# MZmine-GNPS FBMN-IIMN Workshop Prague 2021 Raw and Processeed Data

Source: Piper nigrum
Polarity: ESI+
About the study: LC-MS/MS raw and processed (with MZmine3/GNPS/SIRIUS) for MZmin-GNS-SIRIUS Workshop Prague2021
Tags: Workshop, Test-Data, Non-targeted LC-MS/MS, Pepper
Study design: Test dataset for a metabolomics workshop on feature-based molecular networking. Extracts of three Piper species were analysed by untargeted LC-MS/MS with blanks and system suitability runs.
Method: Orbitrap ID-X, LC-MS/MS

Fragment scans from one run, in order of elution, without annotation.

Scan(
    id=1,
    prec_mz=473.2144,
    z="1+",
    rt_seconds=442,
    peaks=[(189.0523, 100), (190.0592, 5), (204.0759, 9), (211.9485, 3), (251.1552, 3), (289.9842, 3), (443.1721, 5), (458.1937, 14), (473.2166, 66)]
)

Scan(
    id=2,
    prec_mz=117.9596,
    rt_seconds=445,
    peaks=[(58.0653, 100), (59.0731, 69), (76.9331, 3)]
)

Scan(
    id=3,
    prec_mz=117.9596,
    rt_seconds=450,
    peaks=[(58.0649, 100), (59.0727, 68), (76.9326, 4)]
)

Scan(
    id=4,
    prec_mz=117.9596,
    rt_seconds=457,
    peaks=[(58.0653, 100), (59.0731, 68), (76.9332, 3)]
)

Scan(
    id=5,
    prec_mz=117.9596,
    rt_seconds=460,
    peaks=[(58.0649, 100), (59.0727, 68), (76.9326, 3)]
)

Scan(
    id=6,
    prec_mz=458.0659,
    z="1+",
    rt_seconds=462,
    peaks=[(117.0697, 3), (135.0440, 100), (160.0518, 15), (192.9945, 42), (194.9738, 13), (208.9896, 21), (209.9973, 3), (212.9847, 2), (223.9768, 10), (231.0104, 5), (232.9894, 2), (233.9975, 2), (236.0128, 2), (236.9845, 66), (245.9972, 2), (247.0053, 3), (275.0004, 5), (280.0030, 6)]
)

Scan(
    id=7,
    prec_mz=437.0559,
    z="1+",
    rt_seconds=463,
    peaks=[(194.1156, 6), (194.9751, 40), (207.9835, 6), (212.9846, 6), (217.9919, 7), (232.9922, 7), (245.9996, 7), (253.2012, 5), (256.0203, 5), (260.9860, 100), (261.0137, 6), (282.7621, 5), (283.0070, 12), (284.0152, 44), (312.0097, 52), (337.0142, 4), (340.0408, 24), (386.0494, 7)]
)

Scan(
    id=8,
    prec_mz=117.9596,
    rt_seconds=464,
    peaks=[(58.0649, 100), (59.0727, 68), (76.9326, 2)]
)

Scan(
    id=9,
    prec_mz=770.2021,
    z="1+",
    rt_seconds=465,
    peaks=[(135.0435, 100), (309.1114, 13), (313.0154, 42), (351.0299, 22), (352.0380, 10), (363.0307, 11), (365.0466, 12), (381.0412, 13), (382.0493, 38), (383.0566, 12), (395.0573, 15), (396.0650, 15), (397.0362, 12), (412.0594, 16), (418.0707, 13), (516.0854, 50), (531.1085, 16), (534.0953, 10)]
)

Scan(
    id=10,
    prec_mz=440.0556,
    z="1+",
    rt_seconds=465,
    peaks=[(130.0416, 8), (135.0448, 13), (160.0525, 57), (182.0027, 8), (192.9956, 100), (194.9748, 43), (208.9906, 50), (220.9900, 9), (223.9784, 22), (236.9861, 94), (254.9979, 6), (280.0052, 11), (393.0298, 5)]
)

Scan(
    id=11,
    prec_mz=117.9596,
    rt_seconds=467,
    peaks=[(58.0649, 100), (59.0727, 68), (76.9327, 2)]
)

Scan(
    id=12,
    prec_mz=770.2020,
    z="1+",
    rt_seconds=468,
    peaks=[(135.0439, 100), (245.9971, 11), (313.0161, 51), (351.0314, 22), (360.0897, 13), (364.0388, 13), (380.0348, 11), (381.0420, 18), (382.0500, 39), (395.0583, 14), (396.0661, 14), (397.0379, 13), (412.0604, 21), (418.0708, 19), (516.0862, 50), (522.1425, 32), (531.1098, 17), (554.1013, 11)]
)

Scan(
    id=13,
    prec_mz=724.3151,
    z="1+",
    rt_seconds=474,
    peaks=[(109.9120, 5), (145.1822, 4), (241.9524, 4), (269.8799, 4), (283.0865, 5), (315.0614, 15), (327.1144, 6), (340.7880, 4), (360.0951, 58), (387.9101, 4), (414.9607, 4), (507.9641, 4), (522.1506, 100), (654.1484, 5)]
)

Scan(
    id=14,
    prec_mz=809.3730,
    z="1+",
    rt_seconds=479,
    peaks=[(133.0646, 5), (135.0438, 100), (151.0748, 3), (161.0592, 4), (163.0751, 5), (166.0627, 6), (177.0913, 3), (181.0860, 69), (187.0755, 5), (195.1014, 5), (201.0905, 7), (207.1017, 14), (233.1179, 7), (247.1327, 4), (251.1275, 3), (338.1520, 8), (354.1465, 23), (369.1692, 8)]
)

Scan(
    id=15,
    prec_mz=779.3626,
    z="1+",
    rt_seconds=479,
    peaks=[(133.0647, 6), (135.0439, 100), (151.0753, 7), (161.0596, 4), (163.0753, 6), (166.0624, 6), (177.0911, 5), (181.0860, 68), (187.0754, 5), (193.0858, 3), (195.1016, 5), (201.0909, 9), (207.1017, 13), (233.1177, 7), (247.1331, 4), (338.1512, 7), (354.1459, 23), (369.1696, 9)]
)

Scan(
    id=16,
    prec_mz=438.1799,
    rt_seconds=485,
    peaks=[(151.0755, 11), (152.0789, 8), (153.0810, 3), (181.0862, 100), (182.0896, 76), (183.0916, 51)]
)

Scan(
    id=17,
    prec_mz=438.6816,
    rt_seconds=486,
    peaks=[(151.0751, 12), (152.0784, 8), (153.0808, 3), (181.0857, 100), (182.0892, 77), (183.0913, 45)]
)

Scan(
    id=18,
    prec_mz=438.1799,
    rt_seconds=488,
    peaks=[(151.0754, 10), (152.0788, 7), (153.0811, 4), (181.0861, 100), (182.0895, 74), (183.0915, 52)]
)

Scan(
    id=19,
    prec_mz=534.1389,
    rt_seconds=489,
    peaks=[(116.1064, 16), (174.0522, 10), (181.0857, 31), (182.0952, 6), (190.0996, 6), (191.0703, 11), (201.0901, 7), (206.0935, 100), (221.1174, 17), (222.0863, 6), (249.1123, 47), (264.1979, 6), (318.9960, 6), (359.4093, 5), (453.0837, 9), (455.0997, 8), (476.7445, 5)]
)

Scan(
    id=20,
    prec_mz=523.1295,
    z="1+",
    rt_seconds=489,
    peaks=[(103.9953, 3), (104.9142, 3), (151.0750, 7), (181.0857, 100), (182.0898, 4), (194.0930, 5), (245.7931, 4), (247.0269, 3), (255.0324, 6), (267.0317, 4), (277.8013, 4), (285.0450, 4), (342.3411, 3), (446.1063, 11), (447.1118, 5), (448.1174, 10)]
)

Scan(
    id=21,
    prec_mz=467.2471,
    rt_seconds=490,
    peaks=[(181.0859, 100), (182.0893, 79), (183.0915, 19), (184.0940, 6)]
)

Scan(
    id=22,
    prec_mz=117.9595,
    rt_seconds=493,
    peaks=[(58.0649, 100), (59.0727, 63), (76.9327, 5), (94.9433, 3)]
)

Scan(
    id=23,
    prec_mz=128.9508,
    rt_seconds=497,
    peaks=[(55.9341, 13), (69.0444, 100), (69.9335, 32), (70.9413, 10), (105.9550, 10), (123.9655, 7)]
)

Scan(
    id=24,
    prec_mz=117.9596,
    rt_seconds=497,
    peaks=[(58.0649, 100), (59.0727, 66), (76.9326, 5), (94.9432, 3)]
)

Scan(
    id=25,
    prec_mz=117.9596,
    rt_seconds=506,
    peaks=[(58.0652, 100), (59.0730, 67), (76.9331, 4), (94.9437, 2)]
)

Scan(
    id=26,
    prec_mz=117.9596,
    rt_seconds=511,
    peaks=[(58.0653, 100), (59.0731, 65), (59.9304, 2), (76.9331, 5), (94.9438, 3)]
)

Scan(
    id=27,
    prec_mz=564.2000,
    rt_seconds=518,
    peaks=[(133.0647, 6), (135.0439, 100), (149.0596, 9), (151.0753, 29), (161.0595, 5), (173.0600, 3), (249.0432, 3), (323.1273, 3), (325.0746, 3), (367.0847, 13), (381.1013, 3), (383.0577, 4), (385.0958, 14), (397.0966, 6), (399.1115, 6), (411.0534, 4), (414.0606, 3), (415.1059, 23)]
)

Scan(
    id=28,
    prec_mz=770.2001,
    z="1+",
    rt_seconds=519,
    peaks=[(135.0436, 31), (191.9862, 15), (207.9814, 20), (231.0100, 11), (247.0048, 10), (276.0079, 54), (277.0155, 36), (279.0312, 13), (295.0262, 27), (322.0278, 7), (352.0385, 100), (364.0378, 7), (366.0539, 10), (382.0496, 20), (383.0574, 7), (384.0641, 6), (412.0605, 18), (414.0758, 47)]
)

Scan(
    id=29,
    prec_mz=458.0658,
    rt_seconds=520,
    peaks=[(84.9600, 17), (135.0446, 94), (136.0492, 21), (151.0759, 23), (161.0607, 12), (173.0605, 25), (177.0921, 11), (187.0767, 22), (191.9877, 12), (207.9829, 100), (221.0132, 18), (221.9626, 19), (225.9941, 20), (263.0612, 11), (264.0645, 13), (382.1064, 19), (400.1175, 36), (440.1131, 13)]
)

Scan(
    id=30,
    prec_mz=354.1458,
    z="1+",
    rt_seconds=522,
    peaks=[(135.0442, 100), (136.0518, 2), (145.0650, 4), (151.0755, 8), (160.0520, 10), (161.0599, 3), (174.0678, 2), (175.0757, 4), (176.0836, 6), (189.0912, 16), (191.0706, 3), (201.0912, 7), (203.0704, 2)]
)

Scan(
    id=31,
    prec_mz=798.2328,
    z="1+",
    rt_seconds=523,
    peaks=[(135.0439, 38), (151.0753, 50), (176.0833, 20), (208.9895, 56), (277.0158, 22), (293.0473, 100), (311.0577, 27), (353.0461, 15), (368.0696, 31), (378.0544, 51), (381.0416, 46), (395.0583, 13), (396.0652, 92), (397.0731, 13), (410.0805, 27), (411.0520, 16), (426.0757, 20), (428.0911, 62)]
)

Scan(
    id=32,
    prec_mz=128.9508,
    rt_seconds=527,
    peaks=[(55.9346, 11), (69.0448, 100), (69.0700, 4), (69.9341, 13), (74.9449, 4), (97.9054, 5), (105.9557, 4), (117.1024, 4)]
)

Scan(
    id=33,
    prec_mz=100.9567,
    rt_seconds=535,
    peaks=[(58.0285, 10), (59.0319, 7), (59.0601, 100), (60.0441, 15)]
)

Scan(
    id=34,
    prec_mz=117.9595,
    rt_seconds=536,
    peaks=[(58.0652, 100), (59.0731, 66), (59.9304, 3), (76.9331, 6), (94.9437, 3)]
)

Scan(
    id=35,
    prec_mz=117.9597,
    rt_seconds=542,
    peaks=[(58.0649, 100), (59.0727, 68), (76.9327, 4), (94.9433, 2)]
)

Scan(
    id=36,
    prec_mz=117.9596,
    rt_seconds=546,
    peaks=[(58.0649, 100), (59.0727, 65), (76.9327, 5), (94.9432, 2), (95.0487, 3)]
)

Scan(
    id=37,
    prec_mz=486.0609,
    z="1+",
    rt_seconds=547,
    peaks=[(135.0437, 58), (148.0515, 12), (175.0753, 10), (190.0621, 64), (202.0623, 14), (203.0700, 15), (205.0858, 19), (215.0696, 8), (216.0783, 4), (231.9820, 5), (233.0810, 100), (336.0987, 6), (338.1176, 5), (380.0352, 4), (390.0193, 10), (392.0342, 17), (394.0149, 8), (395.0209, 17)]
)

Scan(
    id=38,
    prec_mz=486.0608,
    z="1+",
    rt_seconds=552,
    peaks=[(135.0439, 35), (147.0807, 5), (148.0519, 8), (175.0754, 8), (190.0623, 67), (202.0620, 7), (203.0703, 10), (205.0861, 18), (215.0707, 4), (216.0786, 3), (231.9829, 5), (233.0811, 100), (336.0970, 4), (377.0112, 3), (380.0336, 3), (390.0183, 4), (392.0340, 9), (395.0207, 12)]
)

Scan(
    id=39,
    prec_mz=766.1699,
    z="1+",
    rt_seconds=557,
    peaks=[(135.0438, 48), (160.0517, 15), (191.9864, 17), (203.0699, 17), (207.9816, 22), (245.9975, 16), (247.0053, 9), (276.0082, 45), (277.0159, 100), (295.0266, 21), (322.0287, 9), (334.0285, 16), (352.0387, 26), (362.0232, 54), (380.0343, 86), (394.0499, 17), (410.0453, 18), (412.0604, 62)]
)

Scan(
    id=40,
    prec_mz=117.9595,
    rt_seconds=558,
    peaks=[(58.0649, 100), (59.0727, 67), (76.9326, 4), (95.0488, 3)]
)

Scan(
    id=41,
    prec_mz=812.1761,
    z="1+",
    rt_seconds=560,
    peaks=[(135.0439, 100), (136.0473, 25), (160.0519, 15), (203.0703, 31), (204.0736, 12), (276.0089, 26), (277.0152, 46), (278.0200, 17), (295.0274, 24), (296.0298, 10), (362.0236, 33), (363.0272, 27), (380.0346, 42), (381.0382, 41), (410.0463, 11), (411.0495, 15), (412.0612, 36), (413.0650, 37)]
)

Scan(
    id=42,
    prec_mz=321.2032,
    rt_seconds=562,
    peaks=[(91.0538, 3), (103.0538, 8), (115.0539, 3), (131.0486, 48), (135.0436, 36), (143.0488, 3), (149.0592, 100), (161.0592, 89), (173.0594, 28), (185.0594, 7), (205.1009, 4), (233.0959, 8), (261.0909, 3), (263.1064, 7), (291.1018, 4)]
)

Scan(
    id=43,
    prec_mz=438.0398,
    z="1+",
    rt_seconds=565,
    peaks=[(148.0515, 43), (149.0550, 24), (173.0552, 10), (207.9814, 42), (208.9846, 30), (221.9612, 11), (222.9630, 9), (231.9818, 26), (232.9844, 30), (305.0760, 23), (306.0878, 10), (362.0221, 10), (363.0262, 100), (365.0056, 46), (366.0161, 8), (367.0213, 39), (381.0382, 21), (395.0164, 18)]
)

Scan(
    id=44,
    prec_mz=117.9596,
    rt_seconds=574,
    peaks=[(58.0649, 100), (59.0727, 67), (59.9299, 2), (76.9326, 5), (94.9431, 3), (95.0488, 3)]
)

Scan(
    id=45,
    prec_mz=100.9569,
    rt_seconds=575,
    peaks=[(58.0287, 5), (59.0319, 6), (59.0601, 100), (60.0442, 13)]
)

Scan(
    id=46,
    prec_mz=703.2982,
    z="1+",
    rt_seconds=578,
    peaks=[(483.1744, 3), (497.1906, 28), (498.1981, 4), (556.2043, 21), (557.2122, 16), (573.2434, 5), (585.2445, 3), (627.2569, 3), (629.2349, 13), (630.2422, 22), (633.2648, 10), (644.2585, 6), (657.1349, 3), (657.2662, 100), (658.2736, 83), (659.2772, 10), (685.2972, 59), (703.3087, 74)]
)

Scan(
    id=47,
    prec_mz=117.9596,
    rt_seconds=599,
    peaks=[(58.0648, 100), (59.0727, 65), (59.9299, 2), (76.9326, 5), (94.9431, 3)]
)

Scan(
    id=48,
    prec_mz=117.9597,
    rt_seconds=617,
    peaks=[(58.0648, 100), (59.0727, 67), (59.9300, 2), (76.9326, 6), (94.9431, 3), (95.0488, 2)]
)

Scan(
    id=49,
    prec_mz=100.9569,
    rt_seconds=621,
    peaks=[(58.0286, 6), (59.0318, 4), (59.0601, 100), (60.0442, 14)]
)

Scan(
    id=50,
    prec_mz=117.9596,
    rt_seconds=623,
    peaks=[(58.0649, 100), (59.0727, 66), (76.9326, 6), (94.9432, 2), (95.0487, 2)]
)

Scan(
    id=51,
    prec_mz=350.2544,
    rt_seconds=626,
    peaks=[(62.9895, 3), (77.0416, 3), (87.0622, 16), (89.0596, 3), (91.0207, 10), (93.0366, 3), (103.0575, 3), (105.0727, 46), (107.0519, 8), (109.0314, 15), (115.0935, 65), (117.0732, 4), (133.1041, 100), (134.0986, 3), (135.0834, 19), (143.0885, 41), (156.1198, 6), (171.1199, 32)]
)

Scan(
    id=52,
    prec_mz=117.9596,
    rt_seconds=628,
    peaks=[(58.0649, 100), (59.0727, 68), (76.9326, 6), (94.9433, 3), (95.0487, 2)]
)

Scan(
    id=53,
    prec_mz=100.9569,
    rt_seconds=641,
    peaks=[(58.0285, 5), (59.0601, 100), (60.0442, 12), (95.1220, 3)]
)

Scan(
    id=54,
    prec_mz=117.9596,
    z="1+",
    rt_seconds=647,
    peaks=[(58.0649, 100), (59.0727, 67), (59.9299, 2), (76.9327, 6), (94.9432, 3), (95.0487, 3)]
)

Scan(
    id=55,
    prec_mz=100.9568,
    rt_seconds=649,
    peaks=[(58.0286, 4), (59.0320, 4), (59.0601, 100), (60.0440, 12)]
)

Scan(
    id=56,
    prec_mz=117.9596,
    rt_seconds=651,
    peaks=[(58.0648, 100), (59.0726, 66), (59.9299, 2), (76.9326, 6), (94.9430, 3)]
)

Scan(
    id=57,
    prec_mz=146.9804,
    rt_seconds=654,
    peaks=[(64.9269, 100), (78.9966, 2), (79.0538, 12), (91.0539, 3), (95.0487, 5), (105.9534, 17), (106.0647, 3), (123.9639, 11), (124.0145, 5), (132.0678, 5)]
)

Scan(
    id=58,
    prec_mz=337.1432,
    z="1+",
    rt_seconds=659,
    peaks=[(103.0546, 13), (131.0496, 100), (135.0445, 49), (146.0729, 10), (149.0604, 66), (150.0683, 12), (151.0760, 26), (161.0605, 66), (165.0917, 72), (173.0607, 11), (176.0477, 9), (177.0921, 76), (185.0606, 8), (189.0922, 17), (201.0899, 6), (261.0925, 17), (289.0876, 9), (306.1264, 9)]
)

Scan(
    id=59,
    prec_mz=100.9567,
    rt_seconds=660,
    peaks=[(58.0288, 3), (59.0601, 100), (60.0442, 12)]
)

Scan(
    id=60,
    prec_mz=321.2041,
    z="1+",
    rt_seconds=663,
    peaks=[(91.0541, 4), (103.0546, 12), (115.0453, 3), (115.0542, 5), (131.0497, 45), (135.0446, 33), (143.0481, 3), (149.0604, 100), (161.0604, 84), (173.0606, 28), (185.0607, 8), (217.9499, 3), (233.0962, 7), (263.1093, 8), (321.2057, 84)]
)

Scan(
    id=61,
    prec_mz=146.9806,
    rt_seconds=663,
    peaks=[(64.9269, 100), (78.9968, 3), (79.0539, 11), (91.0538, 3), (95.0488, 4), (105.0694, 3), (105.9534, 16), (106.0648, 3), (123.9640, 11), (124.0146, 5), (132.0679, 4)]
)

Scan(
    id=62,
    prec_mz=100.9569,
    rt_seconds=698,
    peaks=[(58.0285, 5), (59.0601, 100), (60.0441, 13)]
)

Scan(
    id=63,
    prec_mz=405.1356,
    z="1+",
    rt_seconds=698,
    peaks=[(115.9638, 100), (116.9849, 3), (125.9851, 3), (128.0001, 8), (130.9999, 5), (133.9741, 10), (135.0435, 3), (139.9999, 6), (142.9998, 11), (145.0155, 19), (154.0152, 3), (155.0360, 7), (155.9951, 5), (157.0160, 3), (173.0472, 4), (181.0520, 3), (211.0992, 7), (213.9311, 13)]
)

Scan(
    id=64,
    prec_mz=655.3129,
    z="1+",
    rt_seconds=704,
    peaks=[(143.8213, 5), (177.7844, 5), (477.2255, 7), (493.2237, 8), (494.2277, 27), (533.2606, 6), (549.2606, 5), (562.2582, 12), (577.2805, 39), (578.2874, 7), (595.2913, 100), (622.2769, 7), (637.3030, 27), (655.3109, 60)]
)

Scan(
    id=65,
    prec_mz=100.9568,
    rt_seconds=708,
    peaks=[(58.0286, 5), (59.0601, 100), (60.0441, 12)]
)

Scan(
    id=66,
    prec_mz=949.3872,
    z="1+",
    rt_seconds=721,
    peaks=[(491.2411, 4), (517.2216, 4), (537.2874, 4), (573.2478, 16), (575.2647, 27), (633.2713, 5), (653.2787, 5), (671.3201, 6), (681.2967, 7), (699.3152, 24), (709.2956, 10), (710.3071, 8), (727.3113, 100), (737.2888, 4), (755.3074, 8), (759.3362, 9), (769.3209, 9), (787.3319, 13)]
)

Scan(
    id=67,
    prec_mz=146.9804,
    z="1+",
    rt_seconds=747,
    peaks=[(64.9269, 100), (79.0539, 6), (91.0539, 2), (105.0695, 3), (105.9534, 15), (123.9640, 11), (132.0679, 2)]
)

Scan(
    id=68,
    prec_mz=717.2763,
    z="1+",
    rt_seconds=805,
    peaks=[(429.1975, 5), (455.1748, 5), (456.1821, 6), (483.1754, 14), (527.1647, 27), (528.1675, 14), (529.2114, 6), (539.2020, 22), (540.2023, 30), (557.2418, 18), (585.2438, 100), (586.2467, 35), (601.2351, 7), (629.2338, 15), (630.2791, 26), (643.2498, 56), (658.2708, 17), (671.2485, 8)]
)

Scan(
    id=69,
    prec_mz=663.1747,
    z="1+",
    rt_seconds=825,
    peaks=[(473.0920, 4), (475.1420, 73), (495.2678, 8), (501.1234, 10), (502.1291, 7), (503.1370, 39), (515.1104, 4), (530.1227, 24), (531.1330, 12), (534.1526, 3), (543.1315, 6), (546.1541, 17), (547.1620, 7), (557.1558, 5), (575.1583, 21), (588.1307, 4), (603.1531, 100), (603.2639, 6)]
)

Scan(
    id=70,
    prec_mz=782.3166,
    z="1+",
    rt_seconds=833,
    peaks=[(86.0960, 3), (124.9995, 3), (184.0729, 48), (486.2017, 3), (487.2116, 12), (517.2231, 4), (529.2261, 4), (545.2501, 6), (557.2541, 3), (573.2485, 100), (601.2433, 18), (633.2698, 6), (695.3028, 5), (712.2856, 3), (722.2955, 23), (723.3075, 5), (735.2629, 5), (754.3153, 3)]
)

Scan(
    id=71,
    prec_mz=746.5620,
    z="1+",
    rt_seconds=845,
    peaks=[(87.0450, 12), (89.0607, 100), (131.0722, 3), (133.0877, 45), (177.1148, 4)]
)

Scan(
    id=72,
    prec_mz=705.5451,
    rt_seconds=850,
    peaks=[(87.0450, 13), (89.0608, 100), (90.0642, 24), (91.0647, 9), (133.0878, 32), (134.0907, 13), (152.1180, 4), (590.9894, 5)]
)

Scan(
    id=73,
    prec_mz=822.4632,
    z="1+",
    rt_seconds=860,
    peaks=[(122.1579, 5), (181.0498, 6), (191.1056, 8), (209.1173, 53), (237.1123, 100), (265.1783, 7), (293.1781, 10)]
)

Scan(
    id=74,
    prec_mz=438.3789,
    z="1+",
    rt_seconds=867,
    peaks=[(89.0599, 100), (90.0633, 20), (133.0864, 37), (134.0899, 13), (151.0972, 3), (177.1130, 3), (195.1240, 3), (239.1505, 3), (240.1541, 3)]
)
